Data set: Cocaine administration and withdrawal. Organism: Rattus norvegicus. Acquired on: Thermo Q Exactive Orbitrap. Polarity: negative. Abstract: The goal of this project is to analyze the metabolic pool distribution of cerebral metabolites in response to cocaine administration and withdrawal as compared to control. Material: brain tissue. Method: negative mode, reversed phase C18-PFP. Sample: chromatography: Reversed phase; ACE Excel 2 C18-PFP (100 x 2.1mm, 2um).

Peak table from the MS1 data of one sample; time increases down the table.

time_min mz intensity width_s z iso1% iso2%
5.20 562.8 3.7e4 2 - - -
5.20 387.1 2.1e4 2 1 31 -
5.20 541.2 1.6e4 4 - - -
5.20 889.6 1.3e4 2 1 73 -
5.20 444.6 1.2e4 3 - - -
5.20 900.5 1.1e4 2 - - -
5.20 539.3 1.1e4 3 - - -
5.20 859.5 9.8e3 4 - - -
5.20 383.3 9.5e3 2 - - -
5.20 268.2 9.3e3 2 - - -
5.20 167.0 8.9e3 2 - - -
5.20 138.1 6.2e3 5 - - -
5.21 907.1 4.2e4 1 - - -
5.21 861.9 2.5e4 2 - - -
5.21 267.2 2.3e4 4 - - -
5.21 294.3 1.6e4 2 - - -
5.21 542.4 1.2e4 1 - - -
5.21 670.4 1.0e4 2 - - -
5.21 401.2 9.3e3 3 - - -
5.21 310.3 8.3e3 2 - - -
5.21 690.5 6.7e3 5 - - -
5.21 357.1 3.8e4 3 - - -
5.21 371.1 3.1e4 3 - - -
5.21 255.3 2.9e4 2 - - -
5.21 886.5 1.0e4 3 - - -
5.21 436.3 9.4e3 3 - - -
5.21 702.3 9.2e3 2 - - -
5.21 500.3 9.0e3 2 - - -
5.21 878.5 7.4e3 2 - - -
5.21 179.1 7.0e3 2 - - -
5.21 779.5 7.0e3 6 - - -
5.21 570.6 6.8e3 3 - - -
5.21 917.2 6.5e3 2 - - -
5.22 243.3 4.8e4 2 - - -
5.22 403.1 3.6e4 3 - - -
5.22 381.2 2.7e4 3 - - -
5.22 449.5 2.4e4 4 - - -
5.22 307.2 2.3e4 1 - - -
5.22 687.5 2.0e4 3 - - -
5.22 707.4 1.9e4 2 1 41 -
